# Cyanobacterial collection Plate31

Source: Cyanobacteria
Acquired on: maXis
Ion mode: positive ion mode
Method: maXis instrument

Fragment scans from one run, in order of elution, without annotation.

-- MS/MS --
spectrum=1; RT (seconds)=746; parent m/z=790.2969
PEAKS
788.730,100 787.716,75 787.779,48 776.150,39 226.993,38 787.407,38
753.931,34 651.981,33 665.551,33 467.386,30 765.665,29 271.250,28
742.347,28 786.800,28 515.990,27 550.536,27 787.943,27 219.147,26
720.975,26 786.732,26 485.980,26 756.623,25

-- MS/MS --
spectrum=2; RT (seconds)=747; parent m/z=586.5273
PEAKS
568.595,100 513.527,83 226.995,68 478.571,51 447.988,50 541.546,47
182.112,46 457.380,46 245.251,45 158.989,44 408.465,43 451.148,43
528.407,43 384.389,42 542.909,42 233.166,41 453.260,41 162.081,40
318.301,40 569.527,40 378.968,39 502.480,39

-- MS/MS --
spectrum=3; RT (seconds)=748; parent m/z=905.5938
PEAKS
627.392,100 903.717,82 606.389,50 520.336,45 567.358,43 628.391,42
626.378,38 226.993,36 575.357,30 662.419,26 519.331,26 576.371,26
661.421,26 492.338,23 902.706,21 521.344,19 474.318,15 901.713,14
515.330,14 362.984,14 568.359,14 593.374,13

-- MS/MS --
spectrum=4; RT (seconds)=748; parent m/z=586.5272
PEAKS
513.521,100 584.607,57 447.980,30 584.562,27 568.608,23 499.915,22
262.819,21 195.189,20 311.998,20 158.994,19 325.289,19 511.467,19
455.247,19 481.757,19 507.092,19 226.994,19 516.593,19 584.979,18
417.015,18 450.537,18 583.622,18 245.203,17

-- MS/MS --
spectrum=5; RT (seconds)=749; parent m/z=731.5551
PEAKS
716.003,100 729.717,76 158.989,73 226.990,61 729.662,58 362.994,55
430.988,54 475.380,52 728.976,50 729.798,49 526.038,48 318.299,46
358.291,46 614.043,45 693.583,45 450.360,43 632.027,43 628.534,42
728.122,42 728.610,42 336.314,40 366.277,40

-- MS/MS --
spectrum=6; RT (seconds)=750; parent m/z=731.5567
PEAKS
227.002,100 158.997,75 716.446,60 728.893,55 728.699,53 336.317,47
715.837,47 729.705,40 295.003,39 716.237,39 714.651,37 593.604,35
707.407,35 311.368,34 522.700,34 728.401,33 431.008,33 728.655,33
704.652,32 525.976,32 716.021,32 524.940,31

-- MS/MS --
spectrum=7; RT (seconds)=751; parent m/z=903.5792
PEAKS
227.004,100 901.747,91 520.358,84 460.311,77 519.350,77 662.441,77
492.354,72 606.424,59 575.386,56 626.417,55 593.394,51 628.413,50
661.439,50 516.355,50 576.385,45 533.363,43 851.697,42 521.363,42
363.007,41 886.747,41 515.354,40 900.860,39

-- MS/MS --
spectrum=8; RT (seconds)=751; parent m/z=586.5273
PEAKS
584.625,100 243.996,31 363.004,31 227.004,27 513.519,26 374.393,25
136.100,23 218.755,23 311.997,22 576.068,21 379.005,21 337.327,20
159.001,20 309.023,20 203.950,19 137.107,19 264.180,19 502.531,19
555.470,19 187.181,19 319.314,19 373.180,19
